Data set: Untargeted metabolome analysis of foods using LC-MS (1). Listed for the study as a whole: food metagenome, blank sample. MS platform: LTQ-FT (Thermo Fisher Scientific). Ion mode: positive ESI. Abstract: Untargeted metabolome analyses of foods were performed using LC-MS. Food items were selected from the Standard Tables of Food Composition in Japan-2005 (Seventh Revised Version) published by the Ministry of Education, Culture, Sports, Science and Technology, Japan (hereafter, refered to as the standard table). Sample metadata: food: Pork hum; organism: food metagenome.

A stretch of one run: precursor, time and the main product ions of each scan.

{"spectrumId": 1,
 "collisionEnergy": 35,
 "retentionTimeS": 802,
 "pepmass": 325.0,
 "ions": [[307.0, 67], [269.3, 7], [268.2, 33], [253.2, 27], [227.1, 69], [213.0, 100]]}

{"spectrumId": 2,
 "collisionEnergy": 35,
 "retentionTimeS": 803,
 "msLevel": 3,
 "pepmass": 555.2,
 "ions": [[420.1, 100], [226.1, 8]]}

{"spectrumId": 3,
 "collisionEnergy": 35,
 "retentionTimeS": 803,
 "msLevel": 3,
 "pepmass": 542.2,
 "ions": [[524.0, 8], [494.2, 5], [444.2, 100], [348.2, 57], [330.2, 22], [268.3, 10]]}

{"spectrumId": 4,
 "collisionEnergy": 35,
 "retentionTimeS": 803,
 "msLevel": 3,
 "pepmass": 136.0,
 "ions": [[118.8, 100], [86.2, 41]]}

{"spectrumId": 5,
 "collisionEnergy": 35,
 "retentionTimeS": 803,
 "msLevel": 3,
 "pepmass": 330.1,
 "ions": [[321.7, 12], [317.0, 19], [312.2, 3], [296.2, 13], [259.3, 8], [250.2, 8], [240.8, 7], [218.1, 31], [216.9, 54], [210.1, 4], [202.2, 18], [136.0, 100]]}

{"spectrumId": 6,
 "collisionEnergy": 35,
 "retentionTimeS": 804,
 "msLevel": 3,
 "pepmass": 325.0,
 "ions": [[307.2, 15], [227.1, 46], [213.1, 100], [192.2, 25]]}

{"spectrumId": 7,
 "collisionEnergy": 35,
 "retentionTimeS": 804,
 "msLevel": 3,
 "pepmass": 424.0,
 "ions": [[415.4, 44], [411.2, 39], [407.1, 18], [406.3, 51], [405.5, 100], [402.8, 7], [382.1, 15], [381.4, 30], [349.3, 36], [308.1, 29], [301.2, 9], [294.1, 7], [250.4, 9], [236.5, 8]]}

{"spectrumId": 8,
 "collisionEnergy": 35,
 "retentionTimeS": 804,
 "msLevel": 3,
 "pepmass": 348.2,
 "ions": [[330.1, 63], [250.2, 100]]}

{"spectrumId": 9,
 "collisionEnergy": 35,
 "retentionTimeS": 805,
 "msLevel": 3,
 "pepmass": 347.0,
 "ions": [[327.4, 100], [290.0, 21], [249.1, 89]]}

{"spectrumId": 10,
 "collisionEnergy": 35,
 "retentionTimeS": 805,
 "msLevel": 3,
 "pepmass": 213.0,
 "ions": [[184.0, 100], [129.3, 19], [97.0, 75]]}

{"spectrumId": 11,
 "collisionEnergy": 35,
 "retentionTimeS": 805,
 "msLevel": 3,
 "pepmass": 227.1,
 "ions": [[148.1, 100]]}

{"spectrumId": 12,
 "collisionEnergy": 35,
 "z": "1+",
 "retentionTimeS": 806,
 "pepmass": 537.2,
 "ions": [[405.0, 5], [401.0, 3], [268.9, 100]]}

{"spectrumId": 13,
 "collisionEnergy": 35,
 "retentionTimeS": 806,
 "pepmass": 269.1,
 "ions": [[251.1, 61], [223.2, 8], [156.1, 3], [138.0, 4], [137.0, 100], [110.0, 3]]}

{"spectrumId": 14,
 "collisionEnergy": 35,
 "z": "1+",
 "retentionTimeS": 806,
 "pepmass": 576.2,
 "ions": [[566.7, 5], [564.4, 4], [558.3, 11], [557.4, 5], [538.3, 3], [531.2, 6], [524.1, 3], [308.1, 100], [178.9, 4]]}

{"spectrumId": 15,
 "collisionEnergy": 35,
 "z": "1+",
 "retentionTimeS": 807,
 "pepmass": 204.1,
 "ions": [[144.8, 100], [84.8, 46], [59.9, 5]]}

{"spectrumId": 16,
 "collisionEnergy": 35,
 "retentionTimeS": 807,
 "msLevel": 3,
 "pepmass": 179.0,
 "ions": [[161.9, 100]]}

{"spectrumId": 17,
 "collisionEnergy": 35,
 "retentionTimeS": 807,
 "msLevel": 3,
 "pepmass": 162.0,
 "ions": [[143.9, 100], [115.9, 6]]}

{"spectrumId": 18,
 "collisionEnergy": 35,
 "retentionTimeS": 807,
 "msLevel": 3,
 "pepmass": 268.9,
 "ions": [[137.0, 100]]}

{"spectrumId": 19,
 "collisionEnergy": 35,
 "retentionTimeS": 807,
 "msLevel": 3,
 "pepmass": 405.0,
 "ions": [[377.4, 71], [336.3, 100], [209.2, 82]]}

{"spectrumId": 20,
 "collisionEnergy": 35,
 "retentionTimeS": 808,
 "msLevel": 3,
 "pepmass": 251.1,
 "ions": [[234.2, 23], [223.2, 100], [206.1, 17], [178.1, 40], [166.0, 37], [138.0, 6], [135.9, 13], [110.0, 15]]}

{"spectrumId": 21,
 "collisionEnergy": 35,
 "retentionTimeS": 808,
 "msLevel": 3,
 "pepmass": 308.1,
 "ions": [[290.2, 8], [233.1, 26], [179.0, 100], [162.0, 22]]}

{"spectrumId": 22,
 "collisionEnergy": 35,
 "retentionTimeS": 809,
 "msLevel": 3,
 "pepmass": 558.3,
 "ions": [[541.5, 85], [540.6, 43], [539.9, 100], [523.5, 15], [512.4, 31], [494.3, 44], [487.3, 16], [477.6, 23], [460.1, 18], [459.3, 40], [450.5, 21], [441.1, 92], [421.4, 27], [408.2, 23], [398.2, 45], [387.2, 25], [382.6, 75], [366.0, 64], [361.3, 26], [358.9, 53], [346.2, 62], [344.3, 56], [234.3, 40], [231.0, 58], [228.3, 36], [198.9, 16], [190.0, 88]]}

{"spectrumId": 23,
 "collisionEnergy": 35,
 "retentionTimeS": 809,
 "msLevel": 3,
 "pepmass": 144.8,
 "ions": [[84.9, 100]]}

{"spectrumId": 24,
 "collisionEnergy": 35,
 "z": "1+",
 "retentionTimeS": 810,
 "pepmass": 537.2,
 "ions": [[400.9, 4], [268.9, 100]]}

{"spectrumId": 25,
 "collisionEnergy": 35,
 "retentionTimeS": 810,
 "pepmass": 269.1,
 "ions": [[251.1, 20], [223.1, 4], [182.1, 3], [136.9, 100]]}

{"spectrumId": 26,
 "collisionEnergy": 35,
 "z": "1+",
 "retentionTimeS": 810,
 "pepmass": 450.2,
 "ions": [[443.3, 4], [441.5, 19], [437.5, 3], [433.2, 4], [431.6, 9], [426.6, 4], [422.9, 4], [401.1, 3], [338.9, 3], [268.9, 100], [137.0, 21]]}

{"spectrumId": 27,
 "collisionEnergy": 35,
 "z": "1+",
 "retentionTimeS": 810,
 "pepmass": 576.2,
 "ions": [[567.6, 9], [564.3, 3], [560.8, 3], [558.3, 21], [557.2, 7], [549.5, 4], [548.9, 4], [537.8, 4], [533.0, 5], [529.1, 5], [523.7, 7], [521.2, 4], [511.2, 3], [504.8, 5], [500.9, 3], [498.6, 3], [462.9, 4], [461.2, 4], [460.3, 4], [459.3, 3], [447.0, 3], [308.2, 100], [306.9, 7], [235.0, 3], [179.0, 4]]}

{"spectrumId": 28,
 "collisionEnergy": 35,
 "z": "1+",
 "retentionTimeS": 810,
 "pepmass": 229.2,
 "ions": [[169.9, 18], [142.0, 100], [123.9, 8], [113.9, 4], [70.0, 7]]}

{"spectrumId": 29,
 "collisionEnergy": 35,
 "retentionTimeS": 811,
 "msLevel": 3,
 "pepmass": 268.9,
 "ions": [[137.0, 100]]}

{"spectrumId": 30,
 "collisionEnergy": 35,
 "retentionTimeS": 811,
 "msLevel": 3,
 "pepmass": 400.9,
 "ions": [[287.2, 100], [268.8, 36], [136.8, 68]]}

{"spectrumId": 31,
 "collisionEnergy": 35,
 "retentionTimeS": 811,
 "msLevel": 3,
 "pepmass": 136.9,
 "ions": [[119.0, 34], [109.9, 100], [92.5, 42]]}

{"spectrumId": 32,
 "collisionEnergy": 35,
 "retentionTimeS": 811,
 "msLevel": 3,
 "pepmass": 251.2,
 "ions": [[234.1, 26], [223.2, 100], [222.1, 24], [194.0, 4], [178.1, 8], [166.1, 19], [137.8, 7], [136.0, 8], [122.7, 3], [109.9, 14]]}

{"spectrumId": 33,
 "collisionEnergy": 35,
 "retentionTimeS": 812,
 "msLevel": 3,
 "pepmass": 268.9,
 "ions": [[238.1, 100], [149.0, 23], [136.9, 19]]}

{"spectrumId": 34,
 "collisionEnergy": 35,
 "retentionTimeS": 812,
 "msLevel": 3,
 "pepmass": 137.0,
 "ions": [[122.9, 100]]}

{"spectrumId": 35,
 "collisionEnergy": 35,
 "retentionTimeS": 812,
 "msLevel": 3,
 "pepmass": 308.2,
 "ions": [[233.1, 20], [178.9, 100], [162.0, 16]]}

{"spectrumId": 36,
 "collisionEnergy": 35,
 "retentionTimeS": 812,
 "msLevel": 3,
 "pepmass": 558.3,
 "ions": [[541.3, 20], [540.3, 100], [539.3, 4], [523.4, 10], [505.4, 3], [496.2, 14], [495.3, 5], [482.2, 4], [470.1, 7], [460.3, 14], [459.3, 4], [456.6, 5], [452.0, 20], [445.1, 8], [441.6, 3], [426.1, 12], [423.9, 3], [413.1, 4], [412.5, 12], [400.5, 6], [396.4, 8], [383.1, 11], [367.6, 27], [366.2, 12], [365.0, 10], [357.9, 5], [354.4, 9], [331.0, 5], [326.1, 10], [308.2, 8], [280.2, 3], [269.0, 3], [267.9, 5], [228.9, 7], [225.2, 4], [201.2, 3]]}

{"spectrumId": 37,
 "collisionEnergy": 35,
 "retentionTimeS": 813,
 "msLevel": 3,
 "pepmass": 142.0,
 "ions": [[114.0, 100], [69.9, 75]]}

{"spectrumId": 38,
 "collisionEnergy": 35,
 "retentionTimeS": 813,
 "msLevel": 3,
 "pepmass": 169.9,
 "ions": [[142.0, 100], [123.9, 10], [114.0, 38]]}

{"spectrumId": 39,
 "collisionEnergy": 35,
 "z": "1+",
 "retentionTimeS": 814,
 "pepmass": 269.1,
 "ions": [[251.1, 36], [223.1, 19], [182.1, 29], [136.9, 100]]}

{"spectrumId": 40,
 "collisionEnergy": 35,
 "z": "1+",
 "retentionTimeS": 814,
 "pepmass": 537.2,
 "ions": [[527.8, 5], [524.6, 5], [520.4, 3], [518.1, 7], [404.7, 3], [269.0, 100]]}
